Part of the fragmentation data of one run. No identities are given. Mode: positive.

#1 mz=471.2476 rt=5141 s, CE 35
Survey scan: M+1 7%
mz = 176.990,207.125,217.932,249.159,277.068,407.245,423.997,425.067,430.160,435.177,441.469,443.445,447.970,452.719
abundance = 4,6,37,4,5,6,5,9,100,4,6,4,25,5

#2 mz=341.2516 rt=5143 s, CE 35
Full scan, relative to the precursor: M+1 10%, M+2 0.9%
mz = 120.967,135.008,231.195,245.212,247.262,305.262,323.280
abundance = 6,7,6,3,9,4,100

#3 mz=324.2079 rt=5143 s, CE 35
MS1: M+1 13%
mz = 268.147
abundance = 100

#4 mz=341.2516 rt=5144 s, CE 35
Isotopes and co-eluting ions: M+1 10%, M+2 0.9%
mz = 247.278,307.342,324.332,325.272
abundance = 4,10,26,100

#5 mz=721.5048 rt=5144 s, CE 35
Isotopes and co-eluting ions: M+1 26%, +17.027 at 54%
mz = 313.256,351.040,439.386,532.927,612.022,623.434,659.892,676.300,688.846,691.330,698.339,702.692,703.497,704.330
abundance = 81,36,49,43,39,46,100,39,56,50,56,72,70,46

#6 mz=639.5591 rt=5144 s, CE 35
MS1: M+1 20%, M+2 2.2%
mz = 305.184,370.767,389.201,474.009,491.677,534.226,579.563,580.572,607.578,611.610,616.000,620.182,621.442,622.249
abundance = 7,6,41,7,5,5,11,6,10,19,9,7,100,7

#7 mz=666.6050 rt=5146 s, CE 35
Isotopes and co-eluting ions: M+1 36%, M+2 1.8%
mz = 280.994,313.114,395.698,399.198,431.444,510.686,525.607,567.269,579.445,584.806,620.972,635.317,648.618,649.662
abundance = 35,32,87,55,28,42,45,32,35,58,48,32,100,89

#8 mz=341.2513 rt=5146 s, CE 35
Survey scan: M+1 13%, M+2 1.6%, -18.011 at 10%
mz = 247.267,301.253,307.379,325.356
abundance = 3,6,9,100

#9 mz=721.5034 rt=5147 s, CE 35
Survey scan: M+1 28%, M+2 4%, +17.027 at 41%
mz = 390.385,467.572,535.477,601.684,623.758,639.813,661.670,675.319,677.657,686.545,692.782,698.295,702.653,703.479
abundance = 23,13,18,29,41,15,48,17,21,13,14,12,100,24

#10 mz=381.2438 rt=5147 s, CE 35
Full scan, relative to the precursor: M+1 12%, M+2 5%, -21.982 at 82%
mz = 240.913,323.230,339.874,363.341,371.674
abundance = 3,3,15,100,4

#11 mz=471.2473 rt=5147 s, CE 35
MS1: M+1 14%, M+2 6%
mz = 176.980,217.911,335.057,344.653,385.390,414.694,415.317,424.856,430.079,440.487,447.965,453.377,462.068,464.302
abundance = 6,37,6,5,5,6,4,5,100,5,22,19,10,7

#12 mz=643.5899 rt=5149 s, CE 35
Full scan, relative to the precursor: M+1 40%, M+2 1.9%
mz = 372.226,372.873,409.046,499.281,521.091,539.299,564.526,577.438,597.357,616.071,624.958,625.779,626.557,634.791
abundance = 92,38,53,35,38,44,41,41,100,41,74,82,56,50

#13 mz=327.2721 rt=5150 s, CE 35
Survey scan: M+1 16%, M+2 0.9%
mz = 110.989,129.035,130.050,214.120,228.060,268.245,282.121,300.294,309.310,310.318
abundance = 4,3,3,5,3,3,5,4,28,100

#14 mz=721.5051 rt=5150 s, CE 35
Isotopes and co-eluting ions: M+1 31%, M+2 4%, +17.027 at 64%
mz = 381.703,442.316,459.358,471.688,524.656,535.074,579.646,623.789,638.565,658.674,667.676,686.211,701.735,703.129
abundance = 37,50,50,44,56,40,44,69,41,40,91,75,61,100

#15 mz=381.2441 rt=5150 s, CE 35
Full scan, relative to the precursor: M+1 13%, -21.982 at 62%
mz = 323.372,339.937,363.257
abundance = 4,4,100

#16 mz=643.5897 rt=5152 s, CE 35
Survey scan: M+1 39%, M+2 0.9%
mz = 281.250,349.188,354.759,380.940,390.347,432.273,469.757,568.068,602.038,624.630,625.381,626.813,628.439,638.318
abundance = 25,25,20,37,20,28,23,23,62,23,100,56,25,25

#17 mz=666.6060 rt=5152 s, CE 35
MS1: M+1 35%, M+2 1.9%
mz = 413.257,462.285,465.665,466.550,584.906,599.629,607.525,627.274,630.566,638.639,648.595,650.067,654.149,659.517
abundance = 38,38,38,47,100,63,91,41,41,54,85,41,51,41

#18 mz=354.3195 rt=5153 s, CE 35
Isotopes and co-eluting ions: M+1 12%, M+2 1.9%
mz = 295.311,313.295,326.350,331.132,336.352
abundance = 5,100,16,52,9

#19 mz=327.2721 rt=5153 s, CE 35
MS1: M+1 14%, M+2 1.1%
mz = 129.060,143.009,213.111,214.190,227.041,228.241,249.210,291.752,299.348,309.243,310.290
abundance = 3,5,6,4,4,6,6,3,3,39,100

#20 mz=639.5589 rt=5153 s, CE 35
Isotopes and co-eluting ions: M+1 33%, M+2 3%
mz = 233.180,371.284,387.207,389.421,406.132,406.878,495.227,525.784,611.654,612.499,616.011,621.434,622.327,630.449
abundance = 8,13,27,36,8,21,7,8,24,7,9,100,31,7

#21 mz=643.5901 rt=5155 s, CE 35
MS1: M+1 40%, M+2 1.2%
mz = 197.203,351.205,390.875,411.746,437.113,444.961,471.756,494.743,527.096,593.293,597.646,601.841,622.465,625.351
abundance = 13,30,15,20,20,13,33,25,12,16,18,14,16,100

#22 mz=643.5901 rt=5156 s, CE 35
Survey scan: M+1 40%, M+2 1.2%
mz = 274.005,351.308,425.242,458.324,522.412,558.977,577.325,579.948,598.353,599.221,602.685,625.332,626.593,627.500
abundance = 29,28,73,48,35,46,31,23,100,23,27,35,81,53

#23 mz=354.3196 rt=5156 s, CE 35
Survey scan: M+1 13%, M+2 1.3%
mz = 295.322,313.294,331.118,336.350
abundance = 5,100,50,6

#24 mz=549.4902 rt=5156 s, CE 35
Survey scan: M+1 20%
mz = 213.148,217.019,239.278,254.974,285.912,295.139,484.354,503.325,504.868,510.249,518.394,525.575,531.432,532.283
abundance = 8,17,33,12,9,12,8,24,13,12,8,17,100,15

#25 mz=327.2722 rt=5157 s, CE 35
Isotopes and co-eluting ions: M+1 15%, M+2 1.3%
mz = 97.000,128.966,155.038,213.270,214.096,282.278,292.245,310.280,311.253
abundance = 4,5,4,3,5,3,6,100,5

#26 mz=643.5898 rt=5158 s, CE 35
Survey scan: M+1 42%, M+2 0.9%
mz = 349.962,357.391,371.298,421.435,433.428,498.417,512.418,524.235,568.421,595.128,609.156,626.474,627.418,634.876
abundance = 16,37,15,20,18,17,18,24,38,24,17,100,99,21

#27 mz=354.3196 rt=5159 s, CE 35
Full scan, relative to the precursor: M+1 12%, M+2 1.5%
mz = 295.201,313.204,331.158,336.273
abundance = 5,100,47,10

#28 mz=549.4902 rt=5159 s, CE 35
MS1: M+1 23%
mz = 174.854,221.069,237.229,277.347,310.991,313.113,396.827,407.394,489.581,503.315,504.680,517.269,525.597,531.467
abundance = 21,25,27,17,38,50,22,17,18,17,26,28,25,100

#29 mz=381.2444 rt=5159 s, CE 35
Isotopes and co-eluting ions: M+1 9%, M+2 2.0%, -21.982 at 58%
mz = 227.228,339.844,352.134,353.178,363.290,363.965
abundance = 4,18,3,3,100,4

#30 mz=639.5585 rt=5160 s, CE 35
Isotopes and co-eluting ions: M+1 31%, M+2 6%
mz = 204.983,337.353,388.885,406.981,410.061,489.359,507.306,541.339,593.045,611.513,621.006,621.619,622.320,624.600
abundance = 23,12,21,46,12,16,12,14,17,21,15,100,22,11

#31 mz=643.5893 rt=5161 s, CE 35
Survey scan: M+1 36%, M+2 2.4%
mz = 331.760,399.240,411.780,453.772,511.817,533.467,577.553,584.467,585.448,622.149,626.443,627.366,629.422,634.810
abundance = 10,11,14,12,17,13,12,10,16,33,100,16,18,17

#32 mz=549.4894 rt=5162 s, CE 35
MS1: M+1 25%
mz = 239.251,255.023,391.151,408.340,464.687,468.706,489.355,501.714,503.249,504.409,508.038,517.293,530.857,532.133
abundance = 80,29,50,44,29,30,45,42,86,71,30,36,74,100

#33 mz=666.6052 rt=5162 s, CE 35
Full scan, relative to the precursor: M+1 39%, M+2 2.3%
mz = 395.247,458.346,526.674,538.895,553.467,568.225,570.408,574.242,578.647,621.323,643.677,649.120,650.051,652.235
abundance = 41,19,25,25,26,38,14,27,27,20,15,100,46,28

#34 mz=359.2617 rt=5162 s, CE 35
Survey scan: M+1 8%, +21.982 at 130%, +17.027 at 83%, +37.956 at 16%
mz = 107.041,123.111,181.016,231.293,247.167,251.271,265.040,295.833,313.023,314.383,316.684,318.173,325.260,331.273
abundance = 7,23,8,7,23,100,46,12,34,10,13,10,16,21

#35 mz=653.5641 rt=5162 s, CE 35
mz = 265.207,323.346,383.326,389.259,406.820,415.179,439.413,479.436,635.569
abundance = 3,9,10,8,5,5,5,3,100

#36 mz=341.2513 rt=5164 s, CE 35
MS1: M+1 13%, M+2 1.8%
mz = 121.026,135.107,247.202,299.139,305.348,323.333
abundance = 5,6,7,3,3,100

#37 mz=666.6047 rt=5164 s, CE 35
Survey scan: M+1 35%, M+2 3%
mz = 207.006,237.104,255.926,286.969,389.335,395.355,435.925,465.315,513.621,553.941,609.515,631.454,639.175,649.638
abundance = 15,13,12,13,14,16,14,21,26,14,24,15,14,100

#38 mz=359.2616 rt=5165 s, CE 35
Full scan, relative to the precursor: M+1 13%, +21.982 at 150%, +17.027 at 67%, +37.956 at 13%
mz = 105.936,135.140,247.146,251.317,265.274,302.907,341.358,342.256
abundance = 5,4,3,19,13,4,100,4

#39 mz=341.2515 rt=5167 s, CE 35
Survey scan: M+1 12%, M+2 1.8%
mz = 120.995,135.082,245.265,247.245,305.334,323.246
abundance = 5,5,4,6,3,100

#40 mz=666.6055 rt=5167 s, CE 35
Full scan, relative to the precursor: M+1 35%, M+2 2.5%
mz = 291.947,368.966,401.303,439.342,469.838,546.986,569.892,593.582,623.280,633.351,635.473,639.729,649.484,650.577
abundance = 10,10,9,11,12,10,9,14,25,18,12,10,100,24

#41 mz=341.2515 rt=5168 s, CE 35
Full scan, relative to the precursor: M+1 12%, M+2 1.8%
mz = 301.330,307.299,325.276
abundance = 6,8,100

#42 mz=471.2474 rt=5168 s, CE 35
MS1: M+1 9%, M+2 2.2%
mz = 217.891,282.969,315.782,369.692,371.390,382.108,387.431,399.179,411.496,414.438,425.265,430.138,432.448,453.435
abundance = 36,4,6,6,4,3,4,4,4,4,4,100,5,13

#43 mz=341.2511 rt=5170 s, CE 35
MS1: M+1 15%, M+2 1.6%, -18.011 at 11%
mz = 121.013,134.997,247.195,305.333,323.296
abundance = 4,5,9,4,100

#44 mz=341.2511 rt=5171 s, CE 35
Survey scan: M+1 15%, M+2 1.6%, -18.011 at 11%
mz = 307.380,325.366
abundance = 4,100

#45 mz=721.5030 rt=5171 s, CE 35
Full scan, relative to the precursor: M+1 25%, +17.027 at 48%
mz = 501.402,503.364,535.748,603.270,620.442,628.056,660.903,675.379,688.672,698.170,698.938,703.657,706.608,712.165
abundance = 32,53,42,36,46,40,31,37,64,51,48,100,40,32

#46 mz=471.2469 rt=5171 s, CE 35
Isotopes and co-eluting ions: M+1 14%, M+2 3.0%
mz = 217.918,233.914,237.201,247.797,279.955,314.310,315.252,345.118,384.312,413.775,430.118,446.998,447.682,453.408
abundance = 23,9,8,7,7,9,8,10,12,12,100,14,32,51

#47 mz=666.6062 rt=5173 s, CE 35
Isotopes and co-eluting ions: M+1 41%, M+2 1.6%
mz = 429.223,461.131,472.257,485.040,516.936,540.297,580.756,593.445,606.285,615.824,618.066,624.803,648.316,649.286
abundance = 20,25,37,32,22,20,22,22,20,33,22,21,100,61

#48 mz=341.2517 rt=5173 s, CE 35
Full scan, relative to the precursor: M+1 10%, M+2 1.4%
mz = 109.063,123.111,301.315,307.335,325.371
abundance = 3,4,4,10,100

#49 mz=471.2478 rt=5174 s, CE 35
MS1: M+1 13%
mz = 135.088,177.007,218.015,384.086,403.302,425.145,429.518,430.199,442.349,446.730,447.942,452.475,453.392,461.944
abundance = 8,18,53,14,8,14,16,100,20,10,16,22,67,12

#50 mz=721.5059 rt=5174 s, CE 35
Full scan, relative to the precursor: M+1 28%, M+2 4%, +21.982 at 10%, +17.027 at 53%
mz = 283.996,390.257,401.288,482.769,487.186,546.524,575.737,617.080,634.759,647.264,662.763,684.586,698.370,703.221
abundance = 23,18,45,21,24,52,42,26,39,26,28,26,24,100

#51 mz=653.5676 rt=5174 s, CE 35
mz = 350.681,383.395,401.166,439.090,563.017,593.550,630.249,635.673
abundance = 4,12,8,4,4,5,5,100

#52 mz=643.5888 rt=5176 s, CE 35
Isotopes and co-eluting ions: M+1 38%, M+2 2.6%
mz = 346.390,401.188,418.146,421.428,483.188,515.102,585.966,597.303,611.896,612.727,617.484,624.913,625.698,636.844
abundance = 35,47,44,30,30,83,37,63,30,28,28,58,100,37

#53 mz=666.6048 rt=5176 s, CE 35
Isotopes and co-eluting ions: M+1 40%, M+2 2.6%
mz = 246.057,369.019,413.509,414.204,462.491,465.679,473.998,494.556,507.276,568.219,608.532,612.528,621.312,648.315
abundance = 41,30,35,37,48,40,49,80,40,35,35,30,50,100

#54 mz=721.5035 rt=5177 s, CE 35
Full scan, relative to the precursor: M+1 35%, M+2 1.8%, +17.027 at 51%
mz = 202.072,300.097,332.811,376.255,437.659,464.177,529.327,540.507,551.445,561.316,683.845,702.770,709.468,712.095
abundance = 18,26,16,19,19,21,16,19,37,20,26,100,56,22

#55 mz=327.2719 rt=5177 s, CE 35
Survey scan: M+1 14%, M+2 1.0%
mz = 143.005,154.899,213.255,214.150,227.187,228.145,249.251,282.345,291.274,297.132,310.253
abundance = 5,3,6,5,3,6,5,8,3,5,100

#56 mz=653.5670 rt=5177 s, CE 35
mz = 265.077,323.387,327.276,355.441,383.392,389.452,401.280,407.079,469.506,607.509,635.630
abundance = 5,4,4,6,15,10,6,5,3,4,100

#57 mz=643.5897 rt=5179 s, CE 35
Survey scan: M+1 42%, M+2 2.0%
mz = 277.002,336.659,341.890,346.779,446.123,474.090,541.561,546.292,585.734,598.519,604.719,609.322,623.974,625.089
abundance = 12,12,15,15,17,10,13,22,17,12,14,10,18,100

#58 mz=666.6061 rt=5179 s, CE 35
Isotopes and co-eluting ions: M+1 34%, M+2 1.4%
mz = 309.331,328.315,379.071,480.558,533.913,545.509,585.516,620.227,621.665,622.358,623.265,625.341,626.712,648.679
abundance = 32,46,46,36,34,32,36,100,82,34,68,82,39,86

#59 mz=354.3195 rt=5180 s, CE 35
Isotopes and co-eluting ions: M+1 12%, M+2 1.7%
mz = 295.238,313.236,331.061,336.303
abundance = 6,100,46,6

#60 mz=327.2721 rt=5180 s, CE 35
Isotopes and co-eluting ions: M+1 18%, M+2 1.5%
mz = 128.958,141.031,183.916,213.027,214.184,227.037,249.165,250.177,282.259,286.709,299.362,309.298,310.259
abundance = 6,3,3,4,6,5,5,9,6,3,4,28,100

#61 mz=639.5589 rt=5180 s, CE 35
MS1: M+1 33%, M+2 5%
mz = 319.334,327.218,389.327,406.922,437.492,551.301,560.156,611.233,611.977,621.165,621.898,622.857,630.678,631.352
abundance = 12,16,69,50,15,11,12,37,16,100,58,24,13,18

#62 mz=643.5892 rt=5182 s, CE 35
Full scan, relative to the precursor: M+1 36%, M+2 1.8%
mz = 350.757,381.197,425.351,442.411,449.187,471.158,510.586,569.443,577.586,585.442,587.579,597.437,625.150,628.581
abundance = 33,46,35,35,37,35,37,100,37,33,37,37,53,42

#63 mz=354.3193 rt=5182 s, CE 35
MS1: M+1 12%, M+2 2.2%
mz = 295.297,313.201,331.101,336.355
abundance = 6,100,53,10

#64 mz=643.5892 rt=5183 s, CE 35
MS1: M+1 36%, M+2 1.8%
mz = 352.962,355.168,389.225,391.108,430.207,470.457,567.969,584.405,596.125,603.270,609.378,626.226,627.145,627.794
abundance = 20,21,18,27,29,41,18,17,77,17,24,100,89,37

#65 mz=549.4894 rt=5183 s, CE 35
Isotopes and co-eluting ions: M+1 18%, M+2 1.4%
mz = 237.099,239.183,313.178,319.356,367.237,391.205,448.664,475.361,489.446,503.552,505.678,521.238,531.382,532.399
abundance = 11,58,11,9,9,19,15,20,10,30,13,11,100,13

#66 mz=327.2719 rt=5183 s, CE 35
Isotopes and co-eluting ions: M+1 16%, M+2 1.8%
mz = 128.915,228.162,282.226,309.203,310.227
abundance = 4,4,5,32,100

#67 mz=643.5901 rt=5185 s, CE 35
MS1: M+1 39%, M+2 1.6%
mz = 222.195,313.154,339.400,382.447,428.047,497.114,551.427,574.711,577.691,594.977,621.457,626.098,626.713,627.422
abundance = 39,29,31,31,27,37,25,54,25,27,39,73,100,45

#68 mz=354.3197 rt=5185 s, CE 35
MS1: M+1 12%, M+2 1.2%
mz = 295.258,313.283,331.133
abundance = 7,100,46

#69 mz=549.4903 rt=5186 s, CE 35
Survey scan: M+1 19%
mz = 237.107,239.245,257.110,297.306,313.142,371.079,429.213,459.529,490.390,497.222,502.256,503.131,504.445,531.078
abundance = 36,64,30,17,50,15,22,16,14,13,22,19,25,100

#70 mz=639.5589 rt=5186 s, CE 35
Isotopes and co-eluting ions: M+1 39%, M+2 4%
mz = 389.278,406.680,407.308,414.835,482.819,502.057,593.263,598.324,611.416,619.152,620.822,621.605,628.506,629.714
abundance = 50,36,22,11,10,16,10,15,17,10,22,100,11,13

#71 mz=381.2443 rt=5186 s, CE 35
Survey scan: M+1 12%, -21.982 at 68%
mz = 286.214,321.188,337.301,339.948,363.257
abundance = 3,3,4,9,100

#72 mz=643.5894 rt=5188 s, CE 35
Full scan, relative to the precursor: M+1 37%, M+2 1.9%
mz = 219.182,317.721,383.349,417.497,425.673,569.403,597.375,598.010,599.205,608.886,626.383,627.521,629.706,632.680
abundance = 17,29,16,17,22,36,17,12,17,60,100,45,24,24

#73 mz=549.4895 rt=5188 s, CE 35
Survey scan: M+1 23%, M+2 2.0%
mz = 239.188,313.198,344.053,463.358,477.270,489.219,490.410,496.504,503.466,513.436,522.061,531.232,532.086,541.358
abundance = 60,45,10,17,16,8,14,8,23,19,8,100,14,8

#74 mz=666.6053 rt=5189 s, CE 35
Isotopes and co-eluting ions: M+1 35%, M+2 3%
mz = 313.896,437.146,533.510,553.263,569.215,585.916,607.279,609.456,622.487,625.895,630.814,640.184,648.456,649.610
abundance = 14,8,11,8,17,26,8,8,24,7,6,13,14,100

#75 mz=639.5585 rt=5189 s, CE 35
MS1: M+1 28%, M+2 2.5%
mz = 191.219,341.186,371.314,373.400,389.256,407.212,538.707,563.476,579.624,598.861,611.468,621.486,622.423,630.483
abundance = 8,10,8,16,100,12,8,14,11,8,16,97,9,11

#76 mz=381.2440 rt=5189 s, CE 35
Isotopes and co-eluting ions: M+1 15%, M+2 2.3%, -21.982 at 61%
mz = 281.072,321.234,323.250,339.855,340.832,362.748,363.417
abundance = 4,3,3,13,3,9,100

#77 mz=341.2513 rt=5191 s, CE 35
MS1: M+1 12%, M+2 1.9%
mz = 121.051,135.119,245.199,247.227,299.201,305.282,323.280
abundance = 4,4,4,11,4,4,100

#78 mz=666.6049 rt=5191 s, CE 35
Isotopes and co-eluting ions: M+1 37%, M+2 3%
mz = 377.182,381.328,436.911,439.389,457.394,511.303,617.535,621.160,626.640,627.816,631.617,639.418,648.804,649.632
abundance = 5,5,7,6,5,7,12,9,21,6,6,6,9,100

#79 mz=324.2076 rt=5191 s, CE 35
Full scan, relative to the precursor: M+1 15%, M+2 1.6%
mz = 211.959,268.134
abundance = 4,100

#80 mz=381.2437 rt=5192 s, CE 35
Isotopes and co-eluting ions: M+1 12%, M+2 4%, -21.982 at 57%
mz = 339.902,351.698,363.331
abundance = 13,4,100

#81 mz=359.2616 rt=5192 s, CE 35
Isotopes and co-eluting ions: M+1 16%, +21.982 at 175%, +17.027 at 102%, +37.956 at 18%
mz = 133.060,134.976,151.010,163.089,233.250,247.195,251.298,265.285,298.847,313.366,314.724,323.302,336.767,340.689
abundance = 4,6,3,5,6,5,38,17,3,5,9,7,4,100

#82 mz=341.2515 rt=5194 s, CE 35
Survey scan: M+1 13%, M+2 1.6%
mz = 121.008,135.085,245.190,299.236,323.252
abundance = 5,5,4,3,100

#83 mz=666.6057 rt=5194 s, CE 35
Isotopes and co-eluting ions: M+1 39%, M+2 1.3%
mz = 279.141,292.334,395.429,442.911,493.680,497.828,577.754,595.565,620.240,625.436,644.327,646.336,649.222,649.825
abundance = 11,11,16,16,11,12,23,17,14,17,21,11,100,43

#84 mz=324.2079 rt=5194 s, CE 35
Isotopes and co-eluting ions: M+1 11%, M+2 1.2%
mz = 212.152,268.176
abundance = 4,100

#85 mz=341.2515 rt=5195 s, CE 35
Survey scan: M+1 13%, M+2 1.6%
mz = 185.060,307.308,325.358
abundance = 3,11,100

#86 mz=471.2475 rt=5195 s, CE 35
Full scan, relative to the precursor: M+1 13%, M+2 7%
mz = 176.915,210.991,217.897,371.718,384.291,415.288,417.229,425.008,426.669,430.044,446.864,448.242,452.468,453.272
abundance = 10,6,63,5,13,10,7,12,7,100,5,7,6,12

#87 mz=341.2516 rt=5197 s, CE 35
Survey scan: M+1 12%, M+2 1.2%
mz = 121.054,135.097,245.277,247.307,305.381,323.294
abundance = 5,5,4,11,4,100

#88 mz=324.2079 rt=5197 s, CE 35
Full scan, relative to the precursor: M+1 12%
mz = 268.124
abundance = 100

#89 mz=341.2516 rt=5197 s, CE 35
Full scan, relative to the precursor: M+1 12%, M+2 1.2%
mz = 122.982,175.078,185.098,301.315,314.346,315.284,325.270
abundance = 4,3,4,4,14,3,100

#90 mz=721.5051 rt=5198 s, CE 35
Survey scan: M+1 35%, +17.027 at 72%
mz = 411.186,421.315,439.096,547.456,552.613,572.660,610.249,618.647,650.180,675.129,678.503,703.393,706.167,716.849
abundance = 22,16,27,16,15,14,11,15,15,14,29,100,14,18

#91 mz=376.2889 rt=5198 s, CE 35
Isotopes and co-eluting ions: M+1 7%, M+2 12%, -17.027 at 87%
mz = 124.943,134.987,155.205,225.095,296.090,306.278,311.348,327.175,336.382,338.078,341.121,346.201,358.246,359.164
abundance = 11,19,9,20,9,10,10,21,13,8,40,12,100,30

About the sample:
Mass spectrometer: LTQ-FT (Thermo Fisher Scientific)
Sample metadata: a blank or control run
Project: LC-MS analysis of parsley
